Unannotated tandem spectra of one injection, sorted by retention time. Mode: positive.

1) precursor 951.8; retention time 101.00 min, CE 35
m/z = 472.4,593.4,633.0,701.6,763.7,770.6,824.0,907.3,920.6,933.5,934.1,935.8
Relative = 320,550,165,128,341,226,110,438,186,384,794,999

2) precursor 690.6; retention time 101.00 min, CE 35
m/z = 451.2,477.5,481.3,546.4,559.2,569.1,580.0,601.4,617.1,641.5,645.6,651.9,659.5,673.1
Relative = 380,472,494,725,312,916,707,434,388,310,442,999,268,621

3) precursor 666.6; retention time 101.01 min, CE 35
m/z = 330.5,414.6,417.9,435.4,442.5,520.4,522.4,581.6,594.4,599.4,631.4,635.3,649.0
Relative = 112,256,402,191,314,999,420,341,124,113,462,345,482

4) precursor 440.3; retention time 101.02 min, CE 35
m/z = 141.1,165.1,211.0,258.8,295.1,320.3,325.4,353.7,383.4,387.3,404.8,422.3,423.5,426.2
Relative = 222,547,264,414,459,296,706,296,474,237,781,718,999,311

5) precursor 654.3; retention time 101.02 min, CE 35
m/z = 213.1,264.3,265.4,306.1,355.4,361.0,408.6,439.6,454.3,469.6,470.6,495.4,545.8,637.4
Relative = 28,40,63,44,26,51,39,71,109,34,106,36,54,999

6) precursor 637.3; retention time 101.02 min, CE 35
m/z = 193.2,525.3,546.7,581.3,587.3,619.2
Relative = 24,70,20,999,24,38

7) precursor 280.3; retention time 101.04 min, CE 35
m/z = 122.9,147.1,149.3,156.3,184.1,196.0,203.1,244.6,245.3,249.0,263.3
Relative = 31,22,22,27,100,75,55,31,385,189,999

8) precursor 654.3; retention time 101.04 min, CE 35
m/z = 217.2,234.4,295.1,333.4,383.1,388.8,402.6,407.1,439.4,524.2,599.7,610.6,635.3,637.3
Relative = 36,52,32,34,100,64,30,69,111,29,29,128,82,999

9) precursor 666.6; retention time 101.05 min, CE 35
m/z = 211.2,299.5,373.4,434.2,464.1,506.5,546.6,564.5,591.6,599.3,609.5,615.1,631.0,648.6
Relative = 144,199,119,524,229,104,367,225,105,224,207,199,180,999

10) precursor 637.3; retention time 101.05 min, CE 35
m/z = 525.2,581.3,619.5
Relative = 136,999,24

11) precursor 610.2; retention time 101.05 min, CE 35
m/z = 245.9,267.1,281.1,335.3,355.1,371.1,407.4,415.2,469.6,491.2,506.1,529.0,550.4,592.6
Relative = 105,283,84,252,999,49,101,84,78,47,175,116,68,122

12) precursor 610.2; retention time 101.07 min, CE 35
m/z = 265.0,267.1,281.1,284.9,355.1,407.6,411.4,435.4,449.7,524.3,537.6,547.7,591.7,592.5
Relative = 51,89,104,65,999,34,32,33,49,30,44,57,177,49

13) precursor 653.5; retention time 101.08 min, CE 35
m/z = 247.4,289.1,400.4,401.3,427.1,439.6,443.3,471.5,605.4,625.6,630.5,635.2,635.9,636.5
Relative = 149,312,168,471,518,184,330,218,147,196,324,999,267,387

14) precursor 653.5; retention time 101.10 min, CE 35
m/z = 205.2,247.5,387.3,389.6,409.6,425.4,441.4,443.5,471.6,566.6,599.8,635.6,636.6,638.4
Relative = 110,110,116,141,98,113,217,267,168,128,166,999,150,296

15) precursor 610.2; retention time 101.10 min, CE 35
m/z = 280.9,284.7,355.1,432.3,443.3,464.5,477.4,524.4,549.7,564.6,565.3,573.6,591.4,592.8
Relative = 140,65,999,81,181,70,78,68,63,107,65,104,153,151

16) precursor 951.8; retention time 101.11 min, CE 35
m/z = 383.2,433.2,446.7,585.6,701.1,762.5,763.5,852.7,908.2,919.7,923.5,933.3,935.9,936.6
Relative = 104,56,127,59,35,113,82,149,157,113,109,239,999,44

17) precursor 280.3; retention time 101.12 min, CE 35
m/z = 160.9,163.9,166.1,183.2,190.2,197.1,199.2,205.2,239.2,245.3,246.3,250.1,263.5,264.3
Relative = 26,28,34,35,25,27,29,34,38,59,551,48,313,999

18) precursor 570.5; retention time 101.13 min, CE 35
m/z = 176.9,323.7,353.1,359.1,371.3,440.4,471.3,494.7,507.4,509.3,520.5,553.3
Relative = 28,26,23,20,163,33,38,31,25,25,48,999

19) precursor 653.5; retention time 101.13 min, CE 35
m/z = 271.2,323.1,365.3,371.2,383.4,401.2,431.7,443.3,471.5,595.6,599.5,617.5,626.0,635.4
Relative = 117,157,111,112,154,92,93,191,165,98,142,128,147,999

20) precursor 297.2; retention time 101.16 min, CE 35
m/z = 177.1,179.1,187.0,197.1,211.0,239.1,253.2,261.2,279.2
Relative = 25,34,24,37,67,30,53,31,999

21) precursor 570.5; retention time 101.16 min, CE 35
m/z = 221.1,265.0,269.0,359.2,371.3,435.1,453.9,521.3,535.2,552.7,553.4
Relative = 25,30,55,26,99,24,21,25,26,251,999

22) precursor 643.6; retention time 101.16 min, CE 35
m/z = 341.2,345.2,376.7,441.4,456.4,505.1,523.1,569.4,595.4,598.2,599.6,623.9,626.2,627.3
Relative = 76,67,85,82,114,76,232,70,115,74,89,60,131,999

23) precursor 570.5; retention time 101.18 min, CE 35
m/z = 271.1,319.1,371.3,419.1,481.4,534.9,539.1,552.7,553.4
Relative = 30,28,107,21,26,32,21,146,999

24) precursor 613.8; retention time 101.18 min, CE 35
m/z = 249.3,289.3,328.2,355.1,356.2,357.3,358.2,359.1,407.3,417.2,457.0,513.1,581.1,596.1
Relative = 278,492,268,999,355,628,339,363,239,309,289,385,372,574

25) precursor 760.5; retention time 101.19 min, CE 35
m/z = 269.4,287.4,313.1,501.3,505.2,567.2,639.2,656.2,697.6,700.0,701.4,713.2,732.5,743.3
Relative = 51,47,43,52,49,42,157,57,46,51,78,101,52,999

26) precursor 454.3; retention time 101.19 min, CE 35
m/z = 223.0,227.1,353.2,361.5,369.1,387.0,391.3,401.1,410.2,422.3,423.2,435.3,436.2,437.3
Relative = 265,253,342,252,383,410,304,472,272,373,309,392,999,615

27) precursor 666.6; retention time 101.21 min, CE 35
m/z = 327.4,342.2,373.4,405.3,452.5,473.1,537.1,612.8,632.0,649.8
Relative = 137,166,131,202,163,139,308,216,128,999

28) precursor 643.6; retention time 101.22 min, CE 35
m/z = 207.1,305.3,309.5,343.3,441.2,453.4,469.7,522.9,563.5,594.6,595.7,608.8,626.9,627.8
Relative = 188,374,202,278,579,202,223,556,213,272,406,472,999,873

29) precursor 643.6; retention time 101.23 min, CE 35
m/z = 221.0,251.2,371.2,409.4,442.8,472.3,503.3,507.2,510.6,573.3,587.5,607.5,624.8,625.8
Relative = 256,289,197,359,305,249,321,296,185,473,374,401,761,999

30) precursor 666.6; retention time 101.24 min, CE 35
m/z = 338.4,344.1,363.5,397.1,399.3,401.3,486.3,566.8,597.4,602.5,607.9,636.5,649.3,651.2
Relative = 495,566,400,356,403,367,829,377,561,400,365,395,999,445

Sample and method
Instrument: LTQ-FT (Thermo Fisher Scientific)
This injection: blank or medium control
Project: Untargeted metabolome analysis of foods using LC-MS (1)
